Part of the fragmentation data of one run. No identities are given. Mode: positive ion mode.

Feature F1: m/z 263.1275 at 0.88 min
101.0615 1883
109.0660 1399
123.0834 2113
147.0960 634
159.1195 528
163.0876 1323
165.1039 9999
166.0882 1385
169.0877 1435
191.1106 565

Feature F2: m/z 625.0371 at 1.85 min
331.9555 133
393.9708 240
413.9776 173
415.9742 161
455.9886 211
475.9940 279
477.9899 472
540.0063 1197
541.0085 154
558.0176 382
622.0289 9999
623.0320 1861

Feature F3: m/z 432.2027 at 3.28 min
101.0639 305
145.0199 235
146.0574 338
178.0872 2419
179.0922 314
239.1147 240
249.1216 226
263.1260 265
269.1413 292
282.1115 213
284.0925 237
300.1262 335
314.1397 221
332.1506 1996
333.1507 453
372.1367 245
429.2549 237
432.2005 9999

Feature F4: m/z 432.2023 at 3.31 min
83.0484 388
129.1052 584
149.0589 426
159.0826 536
173.0749 402
178.0889 2661
233.0710 373
282.1534 364
307.1971 364
314.1346 512
315.1355 388
332.1503 2292
353.1517 378
430.1938 613
432.2030 9999

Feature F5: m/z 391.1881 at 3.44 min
139.0078 284
149.0187 282
173.0715 661
186.0934 243
188.0694 228
207.0985 234
219.1384 234
229.1539 240
233.1202 232
237.1120 251
245.1297 874
246.1288 337
273.1241 4191
274.1273 820
291.1361 1493
333.1700 232
389.1776 414
391.1888 9999

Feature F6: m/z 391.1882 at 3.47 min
116.0720 502
123.0829 529
136.0782 1233
149.0211 641
150.0552 576
173.0717 513
179.0898 539
188.0728 705
205.1026 502
215.0965 518
227.0679 582
249.1579 561
273.1237 5898
274.1262 651
291.1401 881
295.1183 502
389.2298 876
391.1875 9999

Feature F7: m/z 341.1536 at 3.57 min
114.0572 499
130.0659 3596
137.0605 9999
138.0627 1153
146.0618 809
169.0845 454
175.1203 499
188.0716 3794
209.0790 1008
221.0840 702
221.1313 1188
232.0789 458
233.0874 871
249.0820 640
252.1001 582
264.1046 2203
339.1389 840
339.1918 867

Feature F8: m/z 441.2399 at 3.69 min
209.0797 818
211.0940 422
215.1134 434
223.0921 399
239.1061 357
243.1272 1770
244.1287 879
251.1275 349
253.1255 407
255.1208 484
256.1321 357
267.1219 887
281.1298 442
299.1195 369
302.1378 392
316.1554 9999
317.1588 1999
439.1873 495

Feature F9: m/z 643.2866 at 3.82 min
130.0887 1666
137.0594 1106
279.1351 892
293.1505 1432
329.1549 1228
415.1886 7250
416.1926 1346
433.1976 6352
434.2026 1979
447.2125 3220
457.1958 925
475.2081 1290
569.2488 9999
570.2510 2910
571.2593 1265
611.2618 8012
612.2634 3051
613.2665 1008

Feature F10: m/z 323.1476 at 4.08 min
83.0876 719
108.0810 627
123.0812 488
136.0757 1054
137.0625 404
138.0918 462
139.0094 632
150.0947 601
162.0559 529
166.0865 367
180.1035 9999
181.1060 1097
196.0976 826
229.1304 532
257.1307 815
258.1350 404
321.1649 494
323.1482 1178

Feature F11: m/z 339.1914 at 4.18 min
105.0729 416
123.0422 391
123.0821 751
136.0761 3042
156.1009 410
164.0715 9999
165.0506 886
165.0748 1271
181.0838 438
182.0836 2041
191.1062 448
193.0827 479
209.0798 893
229.1377 366
279.1196 369
279.1520 432
323.1171 382
337.1611 571

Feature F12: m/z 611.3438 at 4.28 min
126.0913 373
166.0875 671
209.0777 382
339.1407 303
343.1665 1512
344.1750 2732
345.1818 7992
346.1859 2252
347.1818 353
468.2510 481
470.2664 7197
471.2704 1913
472.2725 435
486.2609 6489
487.2656 1390
488.2643 587
609.3282 1329
611.3438 9999

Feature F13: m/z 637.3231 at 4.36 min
271.1450 159
329.1529 221
333.0639 102
343.1672 3701
344.1740 9999
345.1776 2245
346.1776 326
468.2470 265
469.2585 1810
470.2632 588
471.2654 163
510.2184 181
512.2403 1299
513.2426 421
637.3223 4135

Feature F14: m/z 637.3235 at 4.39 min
123.0446 152
209.0806 153
271.1416 215
293.1342 143
329.1530 206
343.1661 3354
344.1740 9999
345.1785 2135
346.1794 225
396.2276 213
468.2476 273
469.2577 1534
470.2604 734
510.2264 257
512.2407 1130
513.2445 233
635.2685 183
637.3228 3640

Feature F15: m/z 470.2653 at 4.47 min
83.0868 123
126.0925 524
156.0785 142
166.0876 937
167.0907 109
178.0874 219
180.1031 483
194.0826 208
271.1456 151
272.1536 298
285.1613 496
286.1668 118
303.1710 273
344.1740 663
345.1821 9999
346.1856 2258
347.1880 254
470.2651 5253

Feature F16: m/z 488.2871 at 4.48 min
110.0735 467
128.0730 1528
168.1037 485
178.0984 1977
180.1019 769
184.1091 654
196.1094 8456
197.0799 657
197.1137 781
209.0798 628
255.1189 446
283.1140 580
299.2402 414
345.1459 1394
361.1896 622
474.3580 9999
475.3623 956
488.2858 1590

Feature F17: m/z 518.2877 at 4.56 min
123.0428 494
126.0942 353
137.0594 298
166.0873 1167
180.1027 947
181.0845 315
196.1086 376
209.0806 490
303.1693 433
357.1829 484
375.1930 2583
376.1962 487
398.3435 9999
399.3451 3366
500.2760 4338
501.2827 1048
502.2910 303
518.2899 4472

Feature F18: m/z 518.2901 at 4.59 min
123.0415 2241
137.0594 948
157.0190 855
166.0875 1317
180.1037 2600
181.0850 1243
193.0842 865
197.0807 1243
209.0833 1395
255.1224 1002
271.1177 737
345.1512 865
375.1938 1297
398.3433 9999
399.3422 2113
500.2813 1838
501.2785 801
518.2890 6523

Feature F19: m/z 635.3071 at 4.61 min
123.0824 483
137.0581 572
171.1149 531
180.1009 531
209.0783 488
251.1294 569
255.1201 669
323.1485 796
329.1644 580
330.1552 556
343.1302 2007
344.1311 815
345.1481 731
510.2242 9999
511.2290 3349
512.2319 626
632.3140 558
635.3092 4643

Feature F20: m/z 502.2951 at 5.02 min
123.0457 640
123.0832 600
137.0584 523
180.1017 746
181.0816 649
189.0523 610
195.1035 539
197.0779 643
223.0984 387
255.1220 893
311.1448 377
345.1455 6508
346.1483 1765
382.3480 9999
383.3509 4375
384.3554 649
500.2676 497
502.2966 5102

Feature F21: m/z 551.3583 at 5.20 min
123.0424 497
123.0814 689
137.0599 689
180.1036 1019
181.0830 533
209.0794 588
223.0984 559
299.1761 3479
300.1841 8080
301.1918 7724
302.1951 1229
424.2604 586
425.2682 1361
426.2752 9999
427.2781 2868
549.2986 500
549.3489 2003
551.3591 5942

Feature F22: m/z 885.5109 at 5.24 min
343.1663 1479
344.1774 275
466.2360 438
468.2486 1335
469.2546 540
591.3151 1043
592.3311 302
593.3318 1232
594.3418 337
633.3319 340
758.4114 489
759.4187 279
760.4285 1850
761.4343 739
762.4327 279
882.4809 456
883.4946 2258
885.5110 9999

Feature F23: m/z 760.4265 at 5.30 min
99.0453 942
123.0400 800
180.1035 1060
181.0849 1084
197.0803 914
209.0803 1567
237.1094 1393
270.1481 1511
280.1310 792
303.1725 1499
343.1674 9999
344.1727 2785
381.1900 808
395.2359 1129
443.2301 1072
468.2496 2783
758.4113 1040
760.4270 2448

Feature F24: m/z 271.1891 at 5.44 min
83.0495 749
95.0500 730
105.0716 1379
109.0647 934
111.0440 804
111.0834 712
113.0630 1015
119.0862 693
121.1006 1379
123.0840 1683
133.1034 693
135.0818 687
137.0973 928
139.0076 656
139.1126 1064
163.1104 749
269.1361 743
271.1880 9999

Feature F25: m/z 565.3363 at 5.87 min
97.0646 713
123.0419 1411
123.0810 892
137.0580 1056
139.0097 731
150.0918 823
180.1031 9999
181.1085 1627
209.0792 1774
261.1610 1795
273.1607 1653
291.1710 1174
295.1198 812
309.1270 1027
420.2292 2347
421.2324 1988
545.3090 1166
563.3531 1327

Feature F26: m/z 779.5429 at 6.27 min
123.0434 497
123.0826 487
309.2628 1192
325.2534 4133
326.2564 979
335.2375 389
337.2508 818
353.2491 1586
354.2517 435
355.2642 4709
356.2685 1158
371.2584 9999
372.2616 2863
373.2748 3913
374.2785 1098
389.2695 1747
391.2854 670
437.2048 436

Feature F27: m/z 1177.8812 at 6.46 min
339.2693 584
340.2738 143
357.2798 9999
358.2833 2590
359.2869 352
375.2902 1869
376.2938 486
393.3006 208
767.5807 296
768.5863 160
785.5909 1511
786.5948 849
787.5986 233

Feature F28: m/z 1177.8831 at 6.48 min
339.2691 573
340.2725 159
355.2663 124
357.2801 9999
358.2834 2656
359.2862 357
373.2760 236
375.2906 1699
376.2936 424
393.3009 173
767.5828 215
768.5831 101
783.5756 109
785.5915 1144
786.5957 583
787.5986 144

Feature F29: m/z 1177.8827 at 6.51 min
339.2702 546
355.2648 285
357.2799 9999
358.2825 2944
359.2876 362
373.2765 345
374.2742 134
375.2900 1532
376.2939 523
377.2963 115
393.3030 161
767.5787 186
768.5896 131
783.5831 143
784.5894 149
785.5928 1034
786.5933 602
787.5966 191

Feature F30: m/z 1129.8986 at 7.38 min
149.1336 263
163.1494 215
169.1238 227
177.1646 237
191.1808 191
195.1391 283
209.1550 254
223.1702 224
245.2275 203
249.1865 225
263.2014 235
323.2740 428
341.2848 1351
342.2884 363
359.2953 9999
360.2986 2566
361.3017 340
735.5920 180

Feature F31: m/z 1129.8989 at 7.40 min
149.1336 304
163.1494 286
169.1236 248
177.1653 256
191.1801 195
195.1393 317
209.1548 266
223.1705 249
237.1867 184
245.2280 237
249.1866 293
263.2018 275
323.2750 498
341.2851 1429
342.2883 364
359.2955 9999
360.2987 2661
361.3016 352

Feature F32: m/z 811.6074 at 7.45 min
97.0675 909
123.0421 1878
137.0589 1183
179.1071 941
181.0856 1510
197.0803 958
209.0807 1576
221.1167 897
251.1300 1081
255.1262 958
267.1245 1138
295.1519 1244
311.1480 991
357.1517 1154
357.2788 9999
358.2848 2320
399.3261 1756
809.4256 937

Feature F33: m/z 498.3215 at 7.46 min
97.0659 582
123.0427 1235
124.0404 9999
125.0448 691
135.1186 534
137.0604 554
179.0684 544
179.1062 697
181.0840 1321
193.0840 550
197.0810 623
223.0967 572
235.1319 566
253.1064 534
357.2830 618
415.2520 940
433.2632 586
451.2744 702

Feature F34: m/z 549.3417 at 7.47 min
97.0656 451
113.0603 397
123.0413 879
123.0830 551
137.0580 367
137.0972 420
180.1031 1667
181.0847 372
197.0784 492
209.0785 367
211.0954 364
237.1116 386
255.1187 366
257.1662 9999
258.1682 1481
267.1213 485
279.1215 394
547.3566 649

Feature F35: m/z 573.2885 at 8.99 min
123.0427 9999
123.0813 3225
137.0596 3818
139.0762 3405
181.0849 7734
183.0629 3811
197.0784 4685
209.0795 4216
211.0938 3261
223.0951 3925
237.1109 5790
251.1258 3174
255.1200 5922
267.1215 3557
313.1625 4599
329.1584 6801
334.2433 7460
352.2512 3210

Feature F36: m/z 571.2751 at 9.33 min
123.0424 9999
123.0819 5297
137.0585 6308
177.0899 3540
181.0846 7021
195.1007 4946
197.0795 5131
209.0782 4253
211.0942 2837
223.0981 3244
237.1116 2832
255.1218 4638
267.1231 3230
311.1475 3847
313.1625 2986
325.1644 2964
329.1592 7006
569.2911 5019

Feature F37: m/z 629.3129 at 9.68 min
123.0426 6855
123.0820 5351
137.0586 6269
181.0847 4580
195.1003 3425
197.0805 5175
209.0791 6371
235.1307 3725
237.1102 3225
255.1238 4089
269.1376 3125
311.1464 3720
313.1632 5532
325.1592 4060
329.1577 9999
348.2579 8739
614.4834 4472
627.4967 3581

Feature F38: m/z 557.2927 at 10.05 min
109.1018 2678
123.0430 9999
123.0818 7197
137.0586 3693
177.0898 2610
179.1041 3628
181.0844 7358
193.0851 2842
195.1001 4091
197.0790 5082
209.0793 4145
235.1326 3156
237.1104 3908
253.1046 2673
255.1215 4504
295.1527 3215
313.1641 3403
329.1581 3066

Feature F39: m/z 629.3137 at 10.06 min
123.0428 3872
123.0820 2514
137.0585 3086
181.0836 2724
183.0637 1846
197.0799 2641
237.1104 1758
253.1070 1972
255.1210 3266
313.1624 2387
323.1498 2187
325.1634 1758
329.1569 4846
341.1587 2702
348.2580 9999
366.2670 1700
614.4849 3249
615.4867 1806

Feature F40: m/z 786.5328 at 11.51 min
123.0431 599
123.0797 471
124.0882 9999
125.0916 740
235.1335 470
255.1217 539
387.1991 505
425.2177 444
495.2667 3725
496.2686 992
551.3298 4692
552.3334 1767
607.3933 5527
608.3926 2275
609.3962 451
663.4518 4348
664.4590 2473
665.4623 449

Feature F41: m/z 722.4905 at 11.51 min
123.0811 289
255.1225 264
439.2058 1706
440.2099 560
495.2666 8744
496.2712 2661
497.2751 369
551.3294 9999
552.3322 3879
553.3364 789
607.3918 8876
608.3951 3820
609.3960 668
663.4533 5995
664.4575 2541
665.4618 713
685.4356 1522
686.4424 322

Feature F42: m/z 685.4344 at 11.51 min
123.0435 362
123.0809 236
124.0882 371
137.0595 388
139.0768 253
181.0846 475
195.1005 304
197.0793 281
209.0774 278
223.0990 214
237.1110 251
255.1209 469
323.1489 248
329.1575 743
341.1593 210
385.1828 258
397.1887 223
685.4343 9999

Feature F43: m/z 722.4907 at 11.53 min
255.1224 179
383.1420 247
439.2054 1999
440.2094 527
495.2667 9408
496.2709 2724
497.2736 485
551.3292 9999
552.3323 3584
553.3354 751
607.3915 8647
608.3947 3376
609.3987 693
663.4536 5473
664.4573 2595
665.4583 707
685.4368 1522
686.4379 451

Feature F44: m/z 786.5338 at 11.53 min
122.0983 250
123.0427 286
123.0816 311
124.0881 9999
125.0912 973
387.1988 341
439.2058 497
495.2669 2829
496.2689 1022
551.3300 3964
552.3311 1728
553.3361 368
607.3915 4016
608.3951 1820
609.3956 268
663.4551 3808
664.4571 1975
665.4633 375

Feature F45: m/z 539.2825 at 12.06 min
109.1035 609
123.0433 1208
123.0821 947
124.0871 1431
177.0899 616
181.0858 1186
195.1005 894
209.0807 773
223.0963 789
237.1098 929
267.1185 657
279.1210 806
281.2950 1102
282.2812 9999
283.2838 1953
295.1512 626
299.3061 1701
539.2797 890

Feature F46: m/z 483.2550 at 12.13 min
123.0434 5746
123.0814 2861
124.0880 9999
137.0581 3203
179.0677 3032
181.0843 4714
183.0642 3003
195.0987 2695
209.0800 2802
221.1164 2939
223.0958 3681
235.1326 3159
237.1116 4992
255.1221 3979
267.1190 2861
277.1440 2861
481.2740 2575
483.2555 3117

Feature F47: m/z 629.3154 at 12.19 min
123.0426 5009
137.0589 3237
177.0892 2114
181.0857 3542
195.0986 2469
197.0782 2839
209.0795 3576
237.1097 3791
255.1209 4416
267.1227 2012
311.1483 2138
313.1644 2602
323.1469 3674
325.1641 3252
329.1581 9999
341.1595 3591
387.1992 2037
629.3102 2210

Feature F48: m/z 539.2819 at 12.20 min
121.0628 2224
123.0432 4487
137.0592 2824
177.0911 2237
181.0850 4585
193.0840 2469
195.1005 4047
209.0806 2456
223.0942 2959
235.1323 2314
237.1089 3850
251.1267 3127
282.2802 9999
283.2823 2573
295.1170 2463
295.1546 2754
299.3059 2438
537.2574 3257

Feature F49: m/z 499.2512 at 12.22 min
123.0427 9999
124.0887 3147
177.0896 2759
179.1053 3513
181.0841 7680
183.0635 2798
195.0998 2951
197.0791 3728
209.0799 4194
221.1150 2932
223.0948 5756
235.1352 3086
237.1098 4963
237.1462 2778
251.1251 3166
255.1205 5649
497.2335 3681
499.2497 3359

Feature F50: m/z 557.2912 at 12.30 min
123.0426 9999
137.0577 4150
177.0890 2673
181.0840 6464
195.1016 3230
197.0792 2844
209.0795 3640
211.0954 2448
221.1161 2602
223.0963 3906
237.1095 4462
251.1286 2466
255.1201 4409
283.1138 2512
295.1500 2815
313.1610 3669
329.1585 3105
557.2932 3598

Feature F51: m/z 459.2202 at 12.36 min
123.0427 7880
123.0811 2639
137.0587 5746
179.0677 2287
181.0860 4348
183.0651 5776
193.0860 3076
197.0792 4968
209.0787 3152
237.1110 2639
237.1482 2153
253.1425 2054
255.1206 9999
267.1191 2237
269.1388 3813
325.1657 1985
329.1553 2293
457.2404 3574

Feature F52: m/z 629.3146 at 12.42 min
123.0427 5722
137.0589 4526
181.0847 5903
183.0644 1955
193.0849 1988
195.1006 3586
197.0799 4609
209.0793 3498
251.1268 1761
255.1194 3967
267.1228 2119
311.1517 2064
313.1615 4519
323.1485 1864
325.1610 3110
327.1455 1765
329.1580 9999
341.1556 3652

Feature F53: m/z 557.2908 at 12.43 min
123.0433 9999
137.0582 6689
181.0849 6318
183.0645 3388
193.0836 3911
195.1009 5678
197.0798 7968
209.0807 4345
223.0943 3518
237.1128 4099
255.1214 6933
267.1214 3112
279.1215 3254
295.1518 3693
311.1470 3493
313.1626 3911
329.1586 4292
557.2919 3117

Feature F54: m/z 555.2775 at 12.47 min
123.0428 9999
137.0586 4450
181.0854 5126
195.0996 4502
197.0781 5283
209.0781 4477
223.0955 3193
237.1105 5170
251.1278 4055
253.1064 3281
255.1186 4111
295.1157 3728
295.1523 3300
311.1470 4489
313.1611 3645
329.1582 3818
553.2981 3281
555.2800 4170

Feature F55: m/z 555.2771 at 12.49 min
123.0421 9999
137.0582 4099
163.0746 2763
181.0846 7104
195.1004 5092
197.0806 4528
209.0794 4897
223.0973 5478
237.1117 3449
251.1263 2949
253.1049 3518
255.1228 5810
295.1157 2685
295.1514 4182
311.1461 3110
329.1569 2954
553.2942 3484
555.2785 3266

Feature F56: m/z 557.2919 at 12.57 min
123.0430 9999
137.0584 4189
179.1044 2527
181.0844 7841
193.0849 2644
195.0994 6259
197.0802 5693
209.0800 3103
223.0961 3840
237.1092 4670
253.1087 3554
253.1431 2876
255.1207 5444
283.1163 2649
295.1526 2807
311.1476 2827
313.1645 2885
329.1573 3044

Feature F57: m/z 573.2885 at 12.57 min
123.0429 6664
137.0582 3310
179.0687 3432
181.0853 6264
195.1010 5585
197.0791 5961
209.0801 3706
237.1116 2424
255.1208 6596
267.1231 3083
295.1532 2455
311.1479 3239
313.1629 3564
323.1485 2871
329.1606 9999
571.3088 2398
571.4688 2763
573.2824 3032

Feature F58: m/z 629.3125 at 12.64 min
123.0428 4821
137.0587 3042
181.0837 2059
183.0624 1891
195.1006 2590
197.0793 2968
209.0797 2536
237.1107 1703
253.1059 1833
255.1207 6078
295.1528 1772
311.1479 2588
313.1636 3208
323.1481 1667
325.1662 2490
329.1578 9999
330.1590 1754
341.1602 2270

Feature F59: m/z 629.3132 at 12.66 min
123.0431 6025
137.0597 3774
181.0843 4316
183.0615 2254
193.0860 2230
195.1012 3310
197.0794 5307
209.0788 3137
237.1105 3278
255.1212 4138
295.1562 2113
311.1482 2956
313.1638 3359
323.1497 2057
325.1611 3476
329.1593 9999
330.1590 1983
341.1596 2064

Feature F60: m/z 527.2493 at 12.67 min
123.0426 7211
137.0584 3903
179.0692 2780
181.0835 6044
193.0852 4406
195.1006 4060
197.0797 3017
209.0791 9999
223.0953 2827
237.1127 4592
255.1215 3693
267.1211 5615
281.1357 2671
283.1172 3174
295.1537 3115
325.1617 2383
329.1593 3249
525.3029 3659

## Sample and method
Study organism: Homo sapiens
Instrument: maXis
This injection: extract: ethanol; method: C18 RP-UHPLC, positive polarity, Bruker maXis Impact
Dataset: CIAO C18-LC-MS/MS Positive Polarity
